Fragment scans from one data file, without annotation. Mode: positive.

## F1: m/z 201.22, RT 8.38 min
191.70 575
191.03 470
184.11 999
183.02 418
173.96 109
172.20 120
170.43 138
169.87 94
158.07 242
155.66 74
154.06 116
142.05 102
139.93 98
137.81 58
137.24 135
132.99 53
131.64 88
107.05 99
86.94 155
85.94 179
69.80 230

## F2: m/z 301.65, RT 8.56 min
294.16 64
293.56 503
286.00 114
284.10 190
283.04 556
277.04 62
276.01 407
270.95 42
258.04 75
256.11 126
240.99 41
172.93 47
171.91 999
169.86 90
151.87 197

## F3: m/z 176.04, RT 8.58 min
166.68 40
163.43 41
158.94 372
157.92 758
156.98 999
129.95 342
128.94 61
115.88 360
112.03 42
83.89 216
59.82 429

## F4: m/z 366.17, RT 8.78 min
348.08 45
347.11 196
329.07 122
305.98 149
251.08 45
204.06 53
202.96 999

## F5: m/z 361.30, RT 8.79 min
344.14 49
343.00 99
342.08 96
324.82 293
246.05 88
245.00 999
243.07 42
231.02 43
213.98 104

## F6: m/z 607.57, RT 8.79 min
590.09 202
589.03 604
588.08 999
572.99 55
561.11 82
558.08 42
356.02 56
354.97 55
349.96 41
348.99 87
348.00 108
331.96 60
331.00 161
330.03 197

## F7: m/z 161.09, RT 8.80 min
151.47 113
143.93 229
142.91 770
141.90 122
132.90 774
132.04 47
129.92 671
117.93 78
115.93 90
114.89 152
113.91 168
102.99 42
100.97 197
89.86 665
85.81 40
83.87 999
59.85 223

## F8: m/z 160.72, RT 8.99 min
161.09 66
151.98 209
151.42 390
150.86 62
150.28 67
148.44 75
147.80 129
143.03 187
141.91 455
139.64 65
133.09 188
131.94 297
131.02 149
130.50 127
129.95 135
119.08 56
117.92 458
116.96 62
115.91 789
114.95 62
113.90 821
112.96 89
111.99 161
100.83 999
99.82 219
89.91 78
86.02 78
59.94 802

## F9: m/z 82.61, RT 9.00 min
79.42 49
78.73 641
70.41 116
69.83 999
60.84 543
54.91 95

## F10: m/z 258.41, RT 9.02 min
244.02 68
242.94 577
241.04 154
240.02 213
230.94 168
222.04 45
214.07 42
213.05 54
211.01 51
210.00 324
198.01 109
182.04 46
140.96 90
139.93 999
128.91 44

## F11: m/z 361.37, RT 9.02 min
344.18 68
343.09 113
342.21 92
325.90 57
324.95 248
246.06 70
245.01 999
213.96 75

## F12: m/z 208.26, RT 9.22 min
192.00 524
190.89 246
189.87 867
189.02 215
180.99 999
179.99 65
179.05 123
165.97 213
165.14 48
163.97 109
162.99 79
161.98 72
152.83 170
139.93 259
137.96 52
137.03 108
135.94 107
124.92 442
122.80 41
120.82 57
109.81 47
83.85 257
69.86 98

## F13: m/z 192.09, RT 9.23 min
182.93 229
181.99 69
179.35 58
174.99 132
173.90 999
172.99 557
161.90 127
160.85 47
146.89 54
122.78 123
117.94 50
61.85 109

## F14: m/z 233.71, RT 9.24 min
224.21 194
223.51 551
217.98 86
216.92 83
216.00 330
215.01 558
205.95 114
205.05 999
204.07 77
203.17 63
202.59 209
199.91 46
191.05 67
190.10 96
188.97 90
187.98 91
187.08 191
175.09 58
173.98 55
172.99 108
158.99 41
152.97 59
136.04 42
103.88 202

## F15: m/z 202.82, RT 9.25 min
194.73 86
193.67 999
193.08 148
190.91 46
131.92 81

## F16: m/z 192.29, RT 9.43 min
183.55 120
183.00 810
181.98 41
179.86 73
174.85 194
173.94 999
172.96 497
165.03 45
162.53 40
162.00 345
160.93 44
148.97 44
146.87 69
122.91 114
117.91 56
61.73 131

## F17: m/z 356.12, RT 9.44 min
346.12 114
339.05 255
338.04 572
337.01 999
327.92 59
319.07 57
312.13 92
311.10 96
310.19 128
309.08 83
298.07 172
295.17 64
267.07 74
250.09 135
241.03 59
240.00 253
227.06 158
225.94 897
209.00 181
207.88 154
205.84 278
181.12 64
174.91 130
173.98 130
147.97 57
146.94 361
129.94 284
129.00 116

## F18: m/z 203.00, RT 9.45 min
194.17 45
193.01 62
192.01 42
190.91 51
185.94 186
184.90 999
175.95 44
175.10 180
174.09 93
161.95 112
161.07 135
158.93 80
157.96 404
156.14 74
144.12 47
142.78 793
118.00 191
115.85 76
113.87 47
112.81 346
100.00 42
97.93 49
87.92 164
85.87 177
83.99 62
73.82 742

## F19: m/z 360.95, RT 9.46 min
344.14 42
343.09 141
342.16 92
324.94 320
276.15 47
246.01 127
244.99 999
244.16 46
243.08 55
213.90 91

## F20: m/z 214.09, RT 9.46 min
197.30 179
196.19 313
185.00 999
69.96 730

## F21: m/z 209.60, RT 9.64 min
191.99 213
190.98 59
181.93 400
180.98 999
165.93 132
164.07 76
152.87 249
151.97 49
126.01 58
124.92 756
111.87 46
83.86 383
69.86 104

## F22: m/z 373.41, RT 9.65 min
356.07 238
355.10 446
354.09 250
345.91 85
344.78 158
343.80 120
343.19 103
341.93 81
338.07 76
330.04 96
329.05 257
328.08 176
327.12 146
326.07 87
313.04 79
282.97 125
282.14 81
258.15 88
257.00 166
256.14 183
255.10 999
254.10 500
244.18 81
211.07 370
192.96 81
191.99 104
119.02 92
117.92 235

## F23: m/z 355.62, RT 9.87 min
345.89 165
338.05 441
337.06 864
336.20 209
328.16 182
325.10 70
319.29 75
312.07 85
311.03 220
310.09 214
309.18 82
298.13 84
294.92 62
283.11 73
264.49 64
250.14 83
241.12 106
240.14 194
226.98 103
225.94 999
209.05 187
207.97 89
205.84 311
174.98 124
173.94 74
146.94 342
130.01 185
129.06 132

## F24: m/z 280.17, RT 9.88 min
262.01 86
261.02 252
204.86 56
149.96 999
146.95 132
132.91 77

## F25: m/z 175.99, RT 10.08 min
158.90 129
157.93 715
156.94 999
129.95 349
128.94 74
115.92 308
111.89 44
83.87 189
59.81 419

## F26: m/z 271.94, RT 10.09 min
263.28 102
255.06 124
254.06 518
253.04 585
243.88 82
242.78 50
236.92 42
229.05 61
228.05 75
226.97 53
224.92 999
213.03 53
212.04 188
211.05 147
202.95 43
201.08 72
194.16 41
167.99 46
166.09 41
141.90 43

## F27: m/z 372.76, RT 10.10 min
354.30 109
353.30 73
313.21 43
281.90 296
255.12 309
254.02 999
191.95 451
117.92 245

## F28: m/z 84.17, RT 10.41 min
83.87 110
81.35 149
80.52 837
75.04 89
71.85 854
66.86 301
62.99 162
56.87 82
55.95 273
54.96 999

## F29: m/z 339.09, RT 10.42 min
322.22 261
321.23 999
304.23 131
303.27 502
282.27 51
268.20 61
254.16 63
240.19 69
226.17 64
212.17 59
198.11 54
184.12 48

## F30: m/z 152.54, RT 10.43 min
143.22 62
140.36 47
139.77 239
134.92 999
133.98 743
130.81 58
128.83 231
125.04 60
124.00 89
110.80 668
109.85 177
107.84 89
106.96 41
105.95 85
93.98 41

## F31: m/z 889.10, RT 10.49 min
871.64 721
870.69 999
869.80 823
852.74 124
535.46 327
534.53 425
521.49 163
520.54 370
504.45 180
502.77 116
493.35 138
492.55 163
478.57 123
477.49 137
452.47 146
450.55 168
448.47 274
447.26 121
446.43 118
439.64 141
437.29 197
434.33 131
422.48 200
420.59 130
416.28 142
410.08 115
407.23 117
354.40 123

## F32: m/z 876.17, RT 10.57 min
861.52 64
859.48 999
858.68 300
858.17 411
857.22 620
856.32 114
854.84 58
849.42 342
848.36 191
847.28 185
846.43 62
845.90 90
844.79 56
841.56 49
832.31 49
831.34 61
830.30 165
829.42 441
828.45 94
827.61 50
816.17 87
814.53 48
810.01 53
808.68 45
799.92 56
785.18 46
747.41 45
736.46 42

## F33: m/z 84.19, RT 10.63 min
80.74 999
75.44 125
74.79 97
72.96 47
72.41 210
71.81 972
62.85 122
56.91 433
55.04 43

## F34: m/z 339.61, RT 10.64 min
322.24 313
321.21 999
304.30 159
303.26 510
282.28 47
268.22 54
254.25 60
240.19 67
226.18 61
212.11 61
198.12 52
184.10 42

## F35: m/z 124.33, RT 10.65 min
114.45 133
113.85 54
112.11 98
106.88 299
105.80 999
100.94 144
100.43 46
94.98 61
82.81 48
80.94 51

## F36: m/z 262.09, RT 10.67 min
247.11 121
245.98 827
245.04 266
244.03 373
243.18 216
235.14 109
233.98 999
232.95 200
219.15 45
218.27 50
216.06 129
214.98 245
214.05 55
212.94 48
187.22 53
186.12 88
166.93 54
147.03 44
129.92 404
129.14 87
120.98 47
103.86 398

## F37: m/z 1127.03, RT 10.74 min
1111.63 161
1110.35 181
1109.33 503
1108.63 563
1105.71 209
1104.83 437
1104.06 765
1095.54 192
1094.68 215
1093.65 314
1081.18 201
1069.95 166
1069.36 829
1068.40 999
1061.20 808
1060.57 398
1060.04 344
1059.48 624
1051.89 219
1050.31 164
1048.14 174
1047.54 410
1046.29 445
1038.60 210
1031.55 144
1018.00 130
1012.37 285
975.39 212

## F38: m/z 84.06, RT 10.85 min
80.79 412
75.12 485
72.40 66
71.81 999
63.57 125
62.74 471
55.96 249
54.92 156

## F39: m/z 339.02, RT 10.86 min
322.24 207
321.25 999
304.21 126
303.28 510
282.22 56
268.18 63
254.22 72
240.20 86
226.20 75
212.15 59
198.14 50
184.09 62
163.01 42

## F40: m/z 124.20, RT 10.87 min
123.96 160
114.43 71
113.92 104
111.61 152
106.91 404
105.82 999
104.93 48
100.84 108
94.91 105
82.78 51
81.84 87
80.88 128

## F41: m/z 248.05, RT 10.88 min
231.00 87
230.02 219
229.00 161
200.95 46
118.93 67
117.93 999

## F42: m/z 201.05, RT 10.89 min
191.04 76
183.95 999
182.96 260
172.96 58
165.18 45
158.08 87
156.83 106
155.95 50
154.99 258
145.88 41
144.90 51
139.93 42
133.22 85
98.00 152
86.74 290
85.91 187
69.78 121

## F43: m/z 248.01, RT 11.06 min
231.01 82
230.01 230
229.04 189
201.03 50
118.92 48
117.88 999

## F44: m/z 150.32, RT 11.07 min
132.91 999
131.92 291
130.90 855
129.89 68
109.84 60
103.93 370
102.90 116
101.86 55

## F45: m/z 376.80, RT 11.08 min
368.28 61
367.66 126
359.05 320
358.04 302
347.39 69
345.98 57
330.92 136
330.00 99
316.76 294
314.26 52
304.08 64
301.07 49
286.03 61
266.14 53
264.68 75
262.18 181
261.01 279
260.31 60
257.10 92
249.20 48
244.97 84
243.06 46
230.95 44
229.88 999
226.33 47
197.01 96
147.89 52
139.95 276

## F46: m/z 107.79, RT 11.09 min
95.24 190
90.93 235
88.98 252
78.78 999
60.93 95
59.95 43

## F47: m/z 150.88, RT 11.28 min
139.19 71
132.88 999
131.87 172
129.89 41
127.82 126
109.79 327
103.86 245

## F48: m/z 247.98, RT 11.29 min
231.02 55
230.00 211
228.96 157
200.97 58
118.97 52
117.92 999

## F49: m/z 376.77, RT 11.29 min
370.34 47
367.71 53
360.06 50
359.09 402
358.12 589
357.12 109
341.25 92
330.04 193
318.13 67
317.07 114
316.50 95
307.84 108
293.13 60
289.00 55
286.38 48
262.13 109
261.13 295
259.05 75
256.93 50
245.82 98
245.06 120
229.89 999
217.09 51
206.60 71
155.98 156
147.85 52
146.97 65
140.04 366

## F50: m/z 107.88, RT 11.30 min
104.91 52
95.44 101
90.96 232
88.88 213
86.36 77
79.84 110
78.86 999
60.88 48

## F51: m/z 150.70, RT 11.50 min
132.92 999
131.89 200
129.88 52
127.83 61
109.82 166
103.85 313

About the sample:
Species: Streptomyces roseosporus
Acquired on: LTQ FT
This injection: material: colony on agar; extract: polar; method: nanoDESI-MS, LTQ FT; time: day 2; medium: agar medium; treatment: untreated control
Study: Streptomyces roseosporus vs. bacterial signaling metabolite
